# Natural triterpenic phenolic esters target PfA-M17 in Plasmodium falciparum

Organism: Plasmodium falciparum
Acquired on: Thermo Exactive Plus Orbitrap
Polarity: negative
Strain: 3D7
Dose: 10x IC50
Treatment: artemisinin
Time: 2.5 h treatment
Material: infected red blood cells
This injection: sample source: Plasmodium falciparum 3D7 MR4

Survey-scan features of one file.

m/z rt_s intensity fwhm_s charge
193.815 467 5.7e5 4 -
343.019 468 3.5e6 5 1
206.983 468 2.4e6 6 1
250.157 468 1.2e6 5 1
270.139 468 9.5e5 5 1
286.134 468 6.7e5 5 1
174.956 469 8.2e5 5 -
171.009 469 6.3e5 6 1
119.035 470 8.4e5 9 -
89.024 470 6.1e5 2 -
146.046 472 2.1e6 2 1
326.064 472 9.2e5 6 1
87.045 472 4.5e6 8 -
125.001 473 1.7e6 2 -
177.040 473 1.9e6 9 1
289.032 473 1.6e6 5 1
322.044 474 9.8e5 5 1
125.001 475 4.3e6 5 1
90.027 476 4.0e6 3 1
259.022 476 5.0e6 5 1
96.969 477 2.8e6 3 -
294.998 477 5.4e5 5 1
119.035 479 8.2e5 3 -
92.928 479 6.2e5 12 -
119.035 480 8.8e5 4 -
92.928 481 7.1e5 2 -
290.088 481 6.8e5 8 1
260.088 481 6.6e5 6 1
96.969 482 2.2e6 5 -
132.946 482 1.2e6 4 -
87.045 482 4.0e6 3 -
92.928 485 7.3e5 7 -
96.969 486 2.1e6 2 -
260.154 486 4.1e6 21 1
233.077 486 2.0e6 6 1
87.045 487 4.0e6 4 -
96.969 488 2.2e6 5 -
203.067 488 9.6e5 8 1
168.990 488 8.6e5 6 1
110.985 490 7.9e5 2 -
157.025 491 2.4e6 6 -
211.001 491 3.4e6 7 1
370.009 491 2.5e6 7 1
128.035 491 2.2e6 2 -
96.969 491 1.9e6 2 -
246.978 492 3.3e6 7 1
144.030 492 1.1e6 2 -
146.962 492 1.1e6 2 -
155.002 492 9.8e5 2 -
126.019 492 6.4e5 2 -
334.033 492 1.4e6 9 1
87.045 493 5.4e6 4 -
146.962 493 1.9e6 5 -
148.959 493 6.9e5 6 -
197.808 495 4.2e6 5 1
195.811 495 3.5e6 5 1
155.002 495 3.2e6 10 1
141.017 495 2.1e6 2 -
122.976 495 9.4e5 8 -
96.969 495 3.8e6 7 -
180.007 495 1.1e6 5 1
259.022 495 5.9e5 21 -
168.943 495 5.5e5 6 -
164.012 496 4.1e6 5 1
240.027 496 5.7e5 4 1
184.001 496 8.9e5 8 1
134.894 498 1.7e6 8 -
204.091 498 1.1e6 35 -
141.017 499 5.0e6 4 -
287.052 499 1.3e6 6 1
103.040 500 1.7e6 6 -
174.956 500 5.9e5 46 -
168.990 501 4.4e6 4 -
92.928 501 1.3e6 15 -
154.928 501 8.7e5 24 -
134.894 502 1.6e6 5 -
218.089 504 1.2e6 20 -
134.895 505 1.3e6 3 -
103.040 506 1.9e6 2 -
267.065 506 1.5e6 13 1
249.055 507 4.3e6 7 1
284.155 507 6.9e5 26 1
134.894 510 1.6e6 11 -
239.059 510 1.5e6 6 1
215.032 511 6.6e5 11 1
216.092 512 1.8e6 25 -
116.972 513 1.2e6 18 -
94.925 513 8.4e5 26 -
92.928 514 1.3e6 8 -
197.040 514 5.8e5 27 -
114.895 515 1.0e6 2 -
116.972 516 1.3e6 8 1
116.893 516 1.1e6 2 -
283.070 516 1.8e6 6 1
217.003 516 9.0e5 24 1
223.020 517 8.8e5 21 1
89.024 517 3.7e6 4 -
211.074 517 1.9e6 27 -
114.895 518 1.7e6 4 -
118.890 518 6.0e5 5 -
119.035 520 1.1e6 38 -
217.082 522 2.0e6 8 1
307.075 522 1.1e6 11 -
253.059 522 7.6e5 9 1
342.052 522 6.4e5 12 1
218.139 523 1.5e6 10 -
100.040 523 8.5e5 14 -
306.068 525 1.8e6 5 -
309.075 525 7.6e5 10 -
100.040 526 9.6e5 9 1
328.058 528 2.9e6 14 1
168.990 528 1.9e6 11 -
404.053 529 9.3e5 15 1
322.170 529 6.2e5 6 1
364.035 530 5.8e5 8 1
273.038 531 7.5e5 12 1
116.972 531 1.4e6 5 -
200.097 532 1.3e6 17 1
128.035 532 5.8e5 28 -
160.061 532 2.7e6 7 1
134.894 532 8.2e5 19 -
217.003 534 1.4e6 6 -
116.972 534 1.7e6 3 -
103.040 535 3.9e6 3 -
211.074 535 2.4e6 24 -
195.042 535 1.9e6 24 1
216.092 535 1.2e6 20 1
213.071 535 8.2e5 23 1
94.925 535 7.0e5 19 -
284.155 535 6.8e5 22 1
103.040 536 4.1e6 5 -
92.928 536 1.1e6 20 -
132.946 536 6.6e5 24 -
116.972 538 1.9e6 9 -
154.928 539 1.1e6 20 -
118.969 539 6.9e5 21 -
197.040 539 6.4e5 23 -
194.095 542 2.5e6 24 1
87.008 543 1.4e6 11 -
159.066 544 6.4e5 28 -
89.024 545 3.0e6 3 -
116.972 545 1.9e6 7 1
185.043 545 1.8e6 19 -
158.118 545 1.4e6 21 -
160.998 545 1.0e6 20 1
313.080 545 9.1e5 13 -
267.065 545 7.3e5 9 1
130.944 545 6.1e5 25 -
235.118 545 5.8e5 31 1
223.020 546 2.5e6 20 -
219.087 546 1.4e6 32 1
178.972 546 1.3e6 19 1
127.001 546 1.3e6 21 1
156.990 546 1.3e6 23 -
116.928 546 8.6e5 23 -
171.027 546 9.2e5 20 -
87.008 547 1.9e6 5 1
214.181 547 5.5e5 24 1
103.040 547 4.8e6 6 1
169.048 547 8.7e5 18 -
169.011 547 6.0e5 12 1
155.001 547 6.0e5 22 -
143.991 549 8.6e5 2 -
97.965 549 1.1e6 2 -
87.008 550 1.8e6 5 -
308.125 550 1.2e6 6 1
119.947 550 1.2e6 3 -
130.051 550 1.0e6 2 -
99.962 550 6.2e5 2 -
188.017 551 9.6e5 5 1
143.991 551 2.8e6 5 1
97.965 551 2.1e6 4 -
99.962 551 7.1e5 11 -
159.965 552 7.0e5 4 -
141.017 553 5.2e6 3 -
161.913 553 6.3e5 5 -
158.025 553 5.8e5 5 -
130.051 554 1.5e6 10 -
97.965 554 1.2e6 4 -
254.135 555 8.8e5 7 1
159.965 555 7.9e5 7 -
161.913 555 6.4e5 7 -
130.051 556 1.3e6 2 -
158.025 558 1.8e6 4 -
155.009 559 9.1e5 2 -
89.024 559 1.2e6 2 -
96.969 560 2.6e6 4 -
119.947 560 8.5e5 6 -
171.986 560 1.2e6 5 1
188.017 560 1.1e6 5 1
103.040 561 4.2e6 4 -
87.008 562 4.1e6 4 -
146.966 562 1.0e6 4 -
155.010 563 5.1e6 6 1
115.040 563 9.7e5 9 1
111.020 563 7.3e5 6 -
89.024 563 2.3e6 11 1
195.043 563 9.5e5 12 1
158.025 565 4.1e6 12 1
219.087 565 1.4e6 20 1
